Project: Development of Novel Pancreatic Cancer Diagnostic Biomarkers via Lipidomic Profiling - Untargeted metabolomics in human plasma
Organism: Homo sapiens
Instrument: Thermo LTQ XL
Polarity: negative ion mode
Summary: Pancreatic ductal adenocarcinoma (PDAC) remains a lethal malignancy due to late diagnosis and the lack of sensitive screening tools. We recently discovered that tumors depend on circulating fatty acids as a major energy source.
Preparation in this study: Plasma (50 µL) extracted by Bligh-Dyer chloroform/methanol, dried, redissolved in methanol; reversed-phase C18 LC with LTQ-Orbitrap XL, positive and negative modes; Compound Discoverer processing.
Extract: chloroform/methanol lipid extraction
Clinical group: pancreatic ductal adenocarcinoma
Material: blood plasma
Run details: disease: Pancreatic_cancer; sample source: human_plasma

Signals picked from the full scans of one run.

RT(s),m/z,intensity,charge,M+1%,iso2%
16,89.0,6.6e4,-,-,-
17,169.0,5.0e4,-,-,-
21,91.0,8.4e5,-,-,-
25,157.0,5.2e4,-,-,-
30,91.0,1.1e6,-,-,-
30,141.0,3.4e5,-,-,-
34,91.0,6.4e5,-,-,-
34,250.1,7.0e4,-,-,-
37,132.9,6.2e4,-,-,-
42,187.1,6.4e4,-,-,-
46,91.0,8.4e5,-,-,-
46,250.1,4.5e4,-,-,-
51,89.0,7.9e4,-,-,-
53,91.0,8.6e5,-,-,-
56,155.0,4.7e4,-,-,-
58,250.1,4.7e4,-,-,-
62,162.9,4.9e5,-,-,-
63,81.0,3.9e5,-,-,-
64,94.9,1.4e6,-,-,-
64,150.9,1.4e6,-,-,-
64,152.9,1.4e6,-,-,-
64,268.8,9.8e5,-,-,-
64,210.8,8.0e5,-,-,-
64,270.8,6.3e5,-,-,-
64,208.8,6.3e5,-,-,-
64,266.8,6.1e5,-,-,-
64,154.9,4.6e5,-,-,-
64,108.9,3.0e5,-,-,-
65,92.9,1.2e6,-,-,-
65,217.0,1.3e6,-,-,-
66,215.0,4.2e6,-,-,-
68,246.9,2.2e6,-,-,-
68,160.9,5.0e5,-,-,-
68,218.9,3.7e5,-,-,-
68,220.9,3.6e5,-,-,-
69,118.9,2.7e5,-,-,-
70,103.0,2.2e6,-,-,-
70,105.0,7.8e5,-,-,-
70,170.9,5.3e5,-,-,-
70,228.9,4.4e5,-,-,-
70,230.9,3.1e5,-,-,-
72,113.0,3.0e6,-,-,-
72,179.1,2.0e6,-,-,-
72,225.1,1.8e6,-,-,-
72,238.9,5.0e5,-,-,-
74,181.0,5.7e5,-,-,-
74,157.0,5.3e5,-,-,-
74,249.0,4.0e5,-,-,-
74,209.0,2.8e5,-,-,-
74,269.0,5.7e5,-,-,-
76,147.0,4.1e5,-,-,-
77,89.0,5.6e5,-,-,-
77,103.0,4.3e5,-,-,-
77,91.0,1.1e6,-,-,-
78,150.9,4.3e5,-,-,-
78,152.9,4.1e5,-,-,-
78,210.8,2.7e5,-,-,-
81,108.9,1.7e5,-,-,-
81,129.1,4.7e5,-,-,-
81,367.2,3.4e5,-,-,-
82,199.8,3.3e5,-,-,-
83,160.8,1.3e6,-,-,-
83,162.8,1.2e6,-,-,-
83,164.8,4.0e5,-,-,-
83,171.1,2.1e5,-,-,-
83,214.1,1.9e5,-,-,-
95,91.0,1.2e6,-,-,-
95,197.8,7.5e5,-,-,-
95,195.8,5.9e5,-,-,-
95,278.2,4.7e5,-,-,-
95,242.2,9.6e5,-,-,-
105,420.2,4.5e6,1,25,-
105,410.2,4.2e6,1,22,-
105,412.2,1.3e6,1,20,-
105,374.2,5.4e5,-,-,-
109,154.9,1.6e5,-,-,-
114,344.0,1.1e5,-,-,-
114,210.8,1.1e5,-,-,-
121,331.1,1.3e5,-,-,-
122,293.2,9.5e5,1,17,-
122,329.2,4.1e5,-,-,-
124,191.1,5.7e5,-,-,-
124,239.1,2.2e5,-,-,-
132,91.0,1.2e6,-,-,-
132,255.8,2.8e5,-,-,-
132,164.9,2.0e5,-,-,-
132,213.0,1.1e5,-,-,-
133,219.8,1.8e5,-,-,-
134,257.8,2.4e5,-,-,-
135,221.8,1.1e5,-,-,-
138,164.9,1.8e5,-,-,-
138,187.1,1.2e5,-,-,-
146,91.0,8.4e5,-,-,-
146,170.9,1.2e5,-,-,-
146,131.0,9.0e4,-,-,-
146,160.9,7.7e4,-,-,-
146,103.0,4.2e5,-,-,-
146,105.0,1.4e5,-,-,-
146,344.0,1.0e5,-,-,-
147,267.1,6.7e4,-,-,-
147,213.1,6.5e4,-,-,-
153,119.9,5.0e4,-,-,-
154,89.0,6.9e4,-,-,-
154,232.9,6.6e4,-,-,-
161,265.1,3.7e5,-,-,-
161,233.1,3.1e5,-,-,-
161,141.0,1.2e5,-,-,-
161,201.1,1.0e5,-,-,-
161,297.2,8.0e4,-,-,-
168,113.0,1.0e6,-,-,-
168,91.0,7.8e5,-,-,-
168,175.0,2.6e5,-,-,-
168,181.0,1.9e5,-,-,-
168,215.2,1.3e5,-,-,-
168,238.9,1.1e5,-,-,-
168,242.9,9.0e4,-,-,-
168,249.0,8.8e4,-,-,-
170,239.2,8.7e4,-,-,-
173,309.2,1.0e5,-,-,-
175,239.1,3.3e5,-,-,-
176,311.2,2.4e5,-,-,-
183,91.0,7.2e5,-,-,-
183,229.2,1.4e5,-,-,-
186,391.3,6.7e6,1,26,3
186,427.3,2.1e6,1,26,-
186,429.3,6.4e5,1,22,-
186,459.3,2.8e5,-,-,-
186,449.3,2.4e5,-,-,-
186,454.3,2.1e5,-,-,-
189,243.2,1.4e5,-,-,-
189,395.2,1.3e5,-,-,-
191,295.2,1.4e5,-,-,-
191,293.2,1.3e5,-,-,-
192,241.2,1.2e5,-,-,-
193,325.2,2.9e5,-,-,-
193,293.2,2.7e5,-,-,-
193,164.9,6.5e4,-,-,-
193,250.1,9.0e5,1,14,-
195,249.0,8.8e4,-,-,-
195,213.0,8.2e4,-,-,-
197,343.2,1.0e5,-,-,-
200,323.2,4.3e5,-,-,-
200,313.1,3.3e5,-,-,-
200,315.1,1.3e5,-,-,-
200,277.2,1.3e5,-,-,-
203,243.2,1.4e5,-,-,-
204,297.2,1.4e5,-,-,-
205,339.2,3.1e5,-,-,-
205,337.2,7.2e4,-,-,-
207,321.2,1.8e5,-,-,-
207,295.2,6.3e4,-,-,-
207,313.2,1.0e5,-,-,-
208,213.0,6.9e4,-,-,-
208,243.2,1.8e5,-,-,-
208,215.2,7.6e4,-,-,-
213,512.3,1.9e5,-,-,-
213,145.1,5.0e4,-,-,-
213,586.3,1.5e5,-,-,-
216,319.2,4.4e5,1,21,-
216,321.2,2.2e5,-,-,-
218,317.2,1.1e5,-,-,-
219,271.2,2.1e5,-,-,-
219,257.2,1.8e5,-,-,-
219,269.2,1.1e5,-,-,-
220,538.3,5.8e5,1,26,-
220,528.3,1.2e5,-,-,-
220,378.2,1.0e5,-,-,-
221,473.3,5.8e5,1,29,-
223,341.2,1.1e5,-,-,-
224,215.2,7.1e4,-,-,-
225,249.1,2.2e5,-,-,-
226,612.3,1.6e5,-,-,-
228,524.3,2.7e5,1,33,-
229,588.3,4.7e5,1,32,-
229,500.3,3.3e5,-,-,-
230,349.2,1.4e5,-,-,-
230,564.3,1.1e6,1,28,-
230,295.2,1.2e5,-,-,-
231,554.3,9.4e4,-,-,-
232,476.3,2.5e5,-,-,-
233,285.2,2.7e5,-,-,-
234,201.1,9.2e4,-,-,-
235,173.1,1.8e5,-,-,-
235,215.2,7.7e4,-,-,-
235,159.1,6.4e4,-,-,-
236,299.3,2.5e5,-,-,-
236,530.3,1.4e5,-,-,-
236,311.3,7.3e4,-,-,-
236,379.2,1.6e5,-,-,-
236,145.1,6.7e4,-,-,-
237,187.1,1.0e5,-,-,-
237,452.3,8.1e4,-,-,-
240,566.3,8.6e4,-,-,-
240,590.3,7.5e4,-,-,-
243,540.3,2.9e6,1,26,5
243,480.3,3.7e4,-,-,-
244,452.3,2.9e5,1,21,-
247,173.1,1.6e5,-,-,-
247,187.1,9.5e4,-,-,-
248,297.2,2.4e5,-,-,-
